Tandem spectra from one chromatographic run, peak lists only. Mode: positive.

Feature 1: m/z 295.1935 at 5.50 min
minor (≤ 20 %): 107.0907 124.0520 125.0594 134.0635 137.0623 154.0766 159.1202 163.0805 170.0826 183.0909 206.1158 232.1367 233.1335 249.1027 | major (> 20 %): 123.0481 174.0946 203.1145 224.1294

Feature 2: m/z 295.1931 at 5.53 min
minor (≤ 20 %): 93.0754 95.0904 105.0759 137.0635 145.1037 151.0334 154.0790 183.0964 191.0644 197.1120 215.1236 232.1402 233.1319 249.1024 | major (> 20 %): 123.0479 174.0956 203.1125 224.1286

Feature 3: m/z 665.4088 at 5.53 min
minor (≤ 20 %): 120.0881 229.1596 277.2142 355.2708 465.2545 542.2594 593.3887 594.3891 595.3995 599.2525 645.3590 645.3980 662.4310 663.4136 | major (> 20 %): 665.4101

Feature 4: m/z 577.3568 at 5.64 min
minor (≤ 20 %): 333.2442 435.2755 494.3495 495.3522 503.3224 506.3406 507.3428 575.3387 | major (> 20 %): 505.3360 577.3570

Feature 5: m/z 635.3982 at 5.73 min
minor (≤ 20 %): 246.0395 337.2398 536.2375 537.2366 563.3796 564.3839 565.3785 | major (> 20 %): 635.3989

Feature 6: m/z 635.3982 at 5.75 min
minor (≤ 20 %): 246.0418 536.2353 563.3775 564.3802 565.3870 | major (> 20 %): 635.3989

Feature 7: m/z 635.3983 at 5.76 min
minor (≤ 20 %): 536.2335 564.3801 565.3862 | major (> 20 %): 563.3776 635.3980

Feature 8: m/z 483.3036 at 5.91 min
minor (≤ 20 %): 95.0904 135.1223 149.1369 159.1213 163.1507 189.1296 209.1183 253.1955 333.2451 335.1912 336.1992 353.2011 409.3501 410.3455 447.2792 481.2904 | major (> 20 %): 149.0997 483.3092

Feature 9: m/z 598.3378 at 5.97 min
minor (≤ 20 %): 126.0267 147.0678 163.0628 209.0693 213.1688 227.1459 319.2446 338.2596 463.2718 480.2813 | major (> 20 %): 146.0642 162.0591 190.0534 208.0643 337.2562 355.2661 356.2694 462.2697

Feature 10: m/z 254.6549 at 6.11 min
major (> 20 %): 91.0590 95.0905 105.0754 107.0896 109.1052 121.1052 123.0439 133.1059 137.0580 147.1208 150.0657 170.0816 177.0897 184.0987 197.1064 203.0610 217.0779 225.1367

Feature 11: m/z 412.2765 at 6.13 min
minor (≤ 20 %): 95.0906 105.0741 109.1066 121.1057 133.1054 135.1207 147.1210 149.1363 161.1373 163.1521 175.1515 215.1827 221.1584 247.1734 275.2014 395.2307 | major (> 20 %): 357.2815 358.2853

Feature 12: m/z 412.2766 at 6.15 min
minor (≤ 20 %): 95.0894 107.0896 109.1056 119.0905 121.1065 133.1057 135.1212 147.1189 149.1360 161.1371 163.1520 215.1826 247.1716 261.1881 275.2028 395.2276 | major (> 20 %): 357.2818 358.2847

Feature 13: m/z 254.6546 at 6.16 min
major (> 20 %): 81.0746 91.0586 93.0743 95.0906 105.0743 107.0901 109.1057 123.0438 130.0500 143.0594 147.1210 170.0812 177.0898 184.0978 203.0632 216.1323 217.0794 225.1356

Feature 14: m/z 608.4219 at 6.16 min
minor (≤ 20 %): 215.1842 247.1727 413.2392 431.2496 432.2516 447.2455 450.2641 468.2747 | major (> 20 %): 357.2820 358.2848 449.2593 467.2698

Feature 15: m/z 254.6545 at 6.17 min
major (> 20 %): 81.0744 93.0744 95.0898 105.0746 107.0894 109.1060 119.0900 123.0435 130.0510 143.0585 170.0832 177.0904 193.0429 203.0632 207.0591 217.0772 225.1366 231.0952

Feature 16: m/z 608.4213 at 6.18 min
minor (≤ 20 %): 215.1828 339.2705 431.2494 432.2521 447.2452 450.2631 468.2720 | major (> 20 %): 357.2816 358.2858 449.2598 467.2700

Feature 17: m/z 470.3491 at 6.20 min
minor (≤ 20 %): 95.0891 109.1060 121.1062 133.1056 144.1054 145.1056 147.1211 149.1362 161.1356 259.2076 278.2236 361.2409 379.2514 467.3142 | major (> 20 %): 85.0332 135.1210 277.2199 470.3506

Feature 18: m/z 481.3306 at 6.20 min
minor (≤ 20 %): 149.0996 307.2856 313.2159 335.1902 341.2126 353.2046 397.2747 398.2776 414.2408 432.2543 437.2639 438.2741 450.2647 | major (> 20 %): 306.2817 481.3309

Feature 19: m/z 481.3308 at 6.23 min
minor (≤ 20 %): 149.1007 184.0753 307.2859 308.2863 313.2176 335.1916 341.2095 353.2024 397.2735 398.2768 414.2421 432.2569 437.2658 438.2696 450.2597 | major (> 20 %): 306.2827 481.3302

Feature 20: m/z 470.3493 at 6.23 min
minor (≤ 20 %): 93.0745 95.0893 107.0901 121.1061 133.1062 135.1207 144.1057 145.1048 147.1213 149.1371 159.1201 161.1372 278.2223 361.2380 379.2513 | major (> 20 %): 85.0332 277.2198 470.3495

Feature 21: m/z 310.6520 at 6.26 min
minor (≤ 20 %): 105.0742 119.0881 133.1059 145.1048 199.1502 202.0204 204.0372 222.0480 230.0162 239.0449 267.0386 284.0495 | major (> 20 %): 123.0481 220.0319 238.0425 240.0570 248.0275 266.0368

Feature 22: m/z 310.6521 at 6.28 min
minor (≤ 20 %): 107.0903 119.0895 123.0474 145.1056 147.1206 159.1196 186.0278 202.0211 204.0375 230.0171 267.0400 284.0478 | major (> 20 %): 220.0312 222.0472 238.0414 240.0574 248.0261 266.0366

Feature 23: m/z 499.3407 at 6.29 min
minor (≤ 20 %): 195.0061 333.2433 461.2923 461.7939 479.3158 497.8046 | major (> 20 %): 497.3202 499.3401

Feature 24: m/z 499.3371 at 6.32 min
minor (≤ 20 %): 195.0081 333.2442 461.2945 461.7953 479.3146 | major (> 20 %): 497.3120 497.8063 499.3393

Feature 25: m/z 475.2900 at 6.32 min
minor (≤ 20 %): 95.0901 131.0749 157.1086 189.1322 201.1003 307.2829 413.2388 431.2521 432.2509 439.7828 450.2644 467.2723 473.3248 | major (> 20 %): 149.1011 306.2816 439.2819 449.2592 475.2902

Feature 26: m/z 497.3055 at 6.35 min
minor (≤ 20 %): 104.1124 131.0742 149.0977 184.0766 195.0047 201.0983 230.1183 333.2418 353.2004 367.2196 385.2269 407.2793 461.7949 479.3152 481.3287 495.3084 | major (> 20 %): 461.2910 497.3103

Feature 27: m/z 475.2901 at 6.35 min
minor (≤ 20 %): 147.1188 149.0991 184.0757 191.1086 230.1209 307.2865 337.2810 413.2319 431.2492 439.7798 440.2884 450.2665 467.2701 473.3272 | major (> 20 %): 306.2803 439.2813 449.2583 475.2894

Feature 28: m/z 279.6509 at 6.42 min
minor (≤ 20 %): 81.0753 86.1017 112.9942 149.0180 162.9502 172.9566 190.9666 210.9708 228.9812 | major (> 20 %): 104.1114 125.0045 131.0058 136.9354 154.9473 180.9616 184.0768 198.9709 216.9820

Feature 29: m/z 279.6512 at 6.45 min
minor (≤ 20 %): 86.1016 118.9250 149.0163 162.9514 190.9669 210.9741 228.9831 | major (> 20 %): 104.1115 112.9954 125.0038 131.0061 136.9356 154.9469 172.9565 180.9613 184.0770 198.9724 216.9824

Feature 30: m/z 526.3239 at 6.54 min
minor (≤ 20 %): 109.1031 117.0982 131.0738 142.0303 151.0800 159.1228 181.0872 201.0994 222.1293 230.1202 259.1433 429.2107 449.2509 461.2949 491.3162 | major (> 20 %): 490.3141 490.8172 526.3238

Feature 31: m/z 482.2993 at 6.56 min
minor (≤ 20 %): 103.0802 131.0740 149.1008 184.0769 189.1274 201.1000 230.1189 298.1755 309.3018 313.2118 437.2657 446.7928 447.2981 479.2763 479.3136 | major (> 20 %): 308.2979 446.2885 482.2994

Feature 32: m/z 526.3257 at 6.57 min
minor (≤ 20 %): 103.0797 117.0955 131.0738 137.1375 142.0301 147.1208 165.0946 194.1131 201.1000 230.1196 259.1432 288.1666 357.2885 490.8189 491.3170 524.3480 | major (> 20 %): 490.3142 526.3247

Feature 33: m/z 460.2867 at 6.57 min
minor (≤ 20 %): 95.0906 105.0743 109.1045 121.1045 131.0774 145.1049 147.1212 159.1224 191.1115 201.1011 230.1190 424.2754 424.7771 425.3428 | major (> 20 %): 149.1003 151.0808 189.1324 460.2863

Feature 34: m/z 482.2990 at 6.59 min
minor (≤ 20 %): 149.0990 161.1367 165.0934 201.0990 202.1074 230.1205 307.2800 309.3001 333.2475 446.2870 446.7854 447.2923 463.2884 479.2881 | major (> 20 %): 308.2986 482.2994

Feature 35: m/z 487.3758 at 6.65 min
minor (≤ 20 %): 95.0890 135.1255 145.1040 147.1156 157.1050 159.1219 173.1335 187.1501 189.1676 229.1993 423.3223 441.3445 485.3209 | major (> 20 %): 484.3143 484.3529 487.3797

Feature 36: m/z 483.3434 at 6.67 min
minor (≤ 20 %): 107.0909 119.0912 123.1200 133.1040 149.1045 159.1203 184.0800 232.1535 301.2203 308.2977 309.3008 310.3030 333.2374 397.2723 446.2938 480.2842 481.3298 | major (> 20 %): 483.3456

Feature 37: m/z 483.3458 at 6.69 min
minor (≤ 20 %): 133.1047 137.0995 149.0999 184.0514 184.0737 215.1835 232.1474 308.2979 309.3029 333.2596 397.2782 399.2581 446.2886 463.2734 481.3306 | major (> 20 %): 483.3458

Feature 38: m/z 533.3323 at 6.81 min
minor (≤ 20 %): 103.0783 117.0950 131.0755 145.1034 151.0775 181.0845 201.0969 230.1241 242.2869 337.2065 497.8245 498.3256 498.8300 501.3089 530.3568 531.3478 | major (> 20 %): 497.3210 533.3310

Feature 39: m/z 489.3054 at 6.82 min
minor (≤ 20 %): 131.0755 135.1215 149.0981 151.0804 203.1792 230.1254 259.1443 317.1628 355.2208 385.2009 453.2935 453.7925 454.2934 486.3644 487.2238 487.2644 | major (> 20 %): 487.3759 489.3061

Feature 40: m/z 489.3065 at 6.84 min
minor (≤ 20 %): 117.0970 131.0740 133.1091 149.1001 149.1368 159.1218 175.1379 230.1209 453.2904 453.7974 454.2989 460.3025 486.3667 487.2318 | major (> 20 %): 487.3756 489.3059

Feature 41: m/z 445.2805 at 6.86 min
minor (≤ 20 %): 95.0903 109.1045 150.1034 159.1211 174.0955 175.1152 181.0844 194.1103 201.1002 230.1195 259.1392 410.2715 425.3397 | major (> 20 %): 149.1001 189.1310 409.2693 409.7707 445.2813

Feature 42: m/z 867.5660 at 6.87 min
minor (≤ 20 %): 131.0738 795.5449 796.5508 | major (> 20 %): 867.5657

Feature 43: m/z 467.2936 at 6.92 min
minor (≤ 20 %): 105.0743 147.1207 149.0992 155.0142 171.1208 189.1324 190.1333 292.2999 315.2344 337.2035 389.2170 431.2788 | major (> 20 %): 465.2968 467.2937

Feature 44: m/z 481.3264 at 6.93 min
minor (≤ 20 %): 86.1009 104.1116 105.1113 125.0036 165.0958 181.0309 184.0755 185.0795 187.0404 188.0402 240.1026 308.2968 318.2519 355.2157 375.2060 479.3153 | major (> 20 %): 317.2477 481.3292

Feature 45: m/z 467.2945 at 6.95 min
minor (≤ 20 %): 95.0898 165.1001 189.1312 191.1087 231.1450 255.2121 292.3026 310.3116 315.2300 371.2400 389.2190 411.3501 438.2919 438.7923 465.3030 | major (> 20 %): 149.0993 467.2942

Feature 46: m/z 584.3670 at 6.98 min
minor (≤ 20 %): 103.0802 117.0982 131.0746 141.0204 194.1113 214.0524 230.1203 259.1415 261.1362 369.3509 385.2211 499.3105 519.3309 548.8587 549.3594 549.8582 | major (> 20 %): 548.3578 584.3675

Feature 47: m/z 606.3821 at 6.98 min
minor (≤ 20 %): 103.0787 131.0743 189.1205 199.0256 201.1005 217.0378 230.1207 259.1423 427.3578 539.2745 540.2751 557.2798 570.8704 571.3732 603.3901 604.4023 | major (> 20 %): 570.3702 606.3807

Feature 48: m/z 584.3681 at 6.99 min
minor (≤ 20 %): 103.0778 117.0948 131.0749 201.0995 230.1226 259.1414 288.1649 327.1804 519.3409 549.3611 549.8612 | major (> 20 %): 548.3544 548.8580 584.3669

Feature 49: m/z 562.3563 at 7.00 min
minor (≤ 20 %): 103.0797 131.0741 201.1000 230.1211 259.1469 317.1855 327.1871 385.3496 491.3062 526.8470 527.3477 527.8422 559.3600 | major (> 20 %): 526.3420 562.3541

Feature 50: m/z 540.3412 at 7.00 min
minor (≤ 20 %): 103.0785 117.0936 131.0749 201.1013 230.1218 242.2913 259.1452 501.3102 505.3337 505.8353 538.4441 | major (> 20 %): 504.3309 504.8330 540.3411

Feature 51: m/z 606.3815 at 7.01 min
minor (≤ 20 %): 103.0781 131.0741 133.0929 142.9424 154.9341 190.9579 199.0245 217.0395 230.1241 288.1631 501.3179 539.2711 570.8746 571.3703 571.8623 603.3903 | major (> 20 %): 570.3691 606.3801

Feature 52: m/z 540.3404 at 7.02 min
minor (≤ 20 %): 103.0798 117.0961 131.0735 194.1102 201.0977 230.1198 259.1411 475.3000 504.8325 505.3346 505.8295 538.3147 538.3724 | major (> 20 %): 504.3293 540.3405

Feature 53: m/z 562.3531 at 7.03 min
minor (≤ 20 %): 117.0934 131.0746 201.0995 223.1324 230.1189 259.1434 288.1501 449.2802 491.3062 526.8436 527.3466 527.8445 533.3500 559.3273 | major (> 20 %): 526.3442 562.3541

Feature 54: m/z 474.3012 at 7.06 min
minor (≤ 20 %): 117.0940 121.1051 131.0754 135.1190 139.0274 152.0358 165.0956 174.0979 194.1127 201.0108 201.0989 252.1552 259.1449 281.1457 439.2899 | major (> 20 %): 438.2898 438.7918 474.3009

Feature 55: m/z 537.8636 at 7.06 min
minor (≤ 20 %): 103.0791 115.0801 117.0962 118.0958 131.0731 175.1352 194.1122 201.0987 230.1227 361.1891 385.2191 505.3392 511.3312 535.3159 535.4102 536.3078 | major (> 20 %): 504.3299 504.8331

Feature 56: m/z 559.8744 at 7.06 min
minor (≤ 20 %): 133.0903 135.1215 142.9451 175.1384 189.1105 230.1219 347.1684 405.2011 491.2990 527.3205 527.3513 535.3353 556.8672 | major (> 20 %): 117.0958 131.0731 526.3417 526.8447 533.3458

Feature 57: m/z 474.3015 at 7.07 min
minor (≤ 20 %): 117.0949 123.1203 131.0749 139.0275 149.0997 152.0347 161.1369 165.0944 174.0960 181.0853 194.1116 201.0992 230.1212 438.7909 439.2951 439.7936 | major (> 20 %): 438.2897 474.2999

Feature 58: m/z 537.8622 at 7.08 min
minor (≤ 20 %): 103.0794 132.0785 209.1022 259.1408 303.1423 361.1824 371.2533 505.3397 511.8360 | major (> 20 %): 103.0437 117.0958 131.0734 175.1373 477.2704 504.3312 504.8349 511.3342 535.3105

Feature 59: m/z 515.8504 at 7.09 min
minor (≤ 20 %): 117.0947 131.0742 175.1353 353.2066 371.2313 375.2049 433.2382 483.3152 489.8290 490.3324 512.8373 514.2859 | major (> 20 %): 482.3167 482.8167 489.3242 491.3021 513.3164 513.3557

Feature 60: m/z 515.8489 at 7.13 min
major (> 20 %): 103.0420 131.0710 151.0787 175.1334 245.1323 255.1589 337.9650 373.2160 375.1998 433.2409 445.2390 482.3170 482.8104 489.3215 491.2879 513.3196 513.3541 514.2592

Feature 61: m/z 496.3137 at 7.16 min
minor (≤ 20 %): 86.1025 95.0910 116.0733 117.0931 124.0442 131.0743 151.0785 155.0141 255.1315 331.1772 389.2190 429.2871 447.2556 460.3033 460.8041 467.3094 467.8164 | major (> 20 %): 496.3139

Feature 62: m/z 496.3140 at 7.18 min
minor (≤ 20 %): 86.1026 95.0892 98.9889 116.0742 117.0941 155.0157 331.1773 331.2177 389.2181 447.2642 460.8031 467.3062 467.8162 494.3399 | major (> 20 %): 496.3141

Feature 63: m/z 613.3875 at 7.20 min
minor (≤ 20 %): 117.0956 131.0746 132.0772 133.0908 259.1414 279.2341 288.1604 327.1808 441.3361 577.2982 577.8782 578.3813 | major (> 20 %): 577.3777 613.3866

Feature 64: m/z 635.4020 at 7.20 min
minor (≤ 20 %): 103.0790 117.0940 131.0740 181.0846 189.1149 230.1172 353.2017 357.2365 375.2467 403.2298 537.3212 599.3895 599.8913 600.3933 632.3885 632.4530 633.4039 | major (> 20 %): 635.3998

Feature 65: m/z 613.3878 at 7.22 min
minor (≤ 20 %): 103.0801 131.0746 175.1369 189.1184 259.1447 327.1832 577.8782 578.3357 578.3792 578.8810 611.3566 611.3962 | major (> 20 %): 577.3794 613.3882

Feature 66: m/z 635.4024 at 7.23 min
minor (≤ 20 %): 117.0963 131.0742 230.1221 321.2121 340.2291 353.2058 358.2374 376.2444 599.3901 599.8900 600.3870 600.8878 633.4210 | major (> 20 %): 339.2237 357.2343 375.2451 635.4006

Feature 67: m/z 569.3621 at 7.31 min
minor (≤ 20 %): 87.0487 103.0449 115.0765 117.0954 131.0757 142.9431 175.1390 255.1613 361.1873 419.2317 477.2672 533.3514 533.8516 534.3478 535.3126 540.3557 540.8580 | major (> 20 %): 569.3604

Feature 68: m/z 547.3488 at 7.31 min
minor (≤ 20 %): 99.0857 115.0782 117.0949 131.0740 175.1355 236.0774 294.1174 375.2047 487.2774 505.3272 511.3396 511.8410 512.3372 518.3426 518.8472 523.3298 545.3555 | major (> 20 %): 547.3477

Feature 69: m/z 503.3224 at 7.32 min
minor (≤ 20 %): 117.0951 131.0744 194.1125 201.1009 230.1206 451.2764 467.2485 468.3132 501.3574 | major (> 20 %): 467.3112 467.8122 503.3206

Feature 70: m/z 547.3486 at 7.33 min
minor (≤ 20 %): 103.0434 117.0959 131.0744 175.1370 184.0760 236.0762 317.1583 331.2183 375.1995 433.2427 487.2798 511.3376 511.8363 512.3373 518.3463 518.8546 545.3673 | major (> 20 %): 547.3480

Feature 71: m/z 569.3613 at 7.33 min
minor (≤ 20 %): 99.0858 117.0957 131.0743 142.9438 165.0929 175.1377 233.1799 303.1432 313.1985 361.1866 419.2257 477.2649 533.3520 533.8521 535.3046 540.3607 540.8607 | major (> 20 %): 569.3615

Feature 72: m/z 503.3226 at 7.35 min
minor (≤ 20 %): 117.0955 122.0309 131.0746 201.1000 230.1214 443.2581 468.3132 500.3823 501.3547 | major (> 20 %): 467.3115 467.8135 503.3215

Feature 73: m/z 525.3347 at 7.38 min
minor (≤ 20 %): 86.1011 104.1102 117.0950 175.1373 185.0833 341.3098 389.2249 447.2616 455.3367 489.3253 489.8252 490.3351 496.3314 496.8364 505.3024 506.3609 | major (> 20 %): 184.0775 525.3358

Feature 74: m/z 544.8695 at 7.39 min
major (> 20 %): 103.0462 117.0958 131.0738 175.1373 317.1647 433.2362 487.2729 491.2902 511.3394 511.8282 512.3343 518.3488 518.8445 519.3386 523.3292 524.3338 541.3517 543.3054

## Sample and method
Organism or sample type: Mus musculus
MS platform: impact
Health: Chagas disease (infected)
Material: feces
Infection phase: post
Time: day 10 post-infection
Treatment: Trypanosoma cruzi infection (CL+Luc)
Method: LC-MS C18 positive ESI, maXis Impact
Latitude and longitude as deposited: 32.84 N, 117.26 W
Extract: 50% methanol
Tags: Chagas, fecal, Trypanosoma cruzi
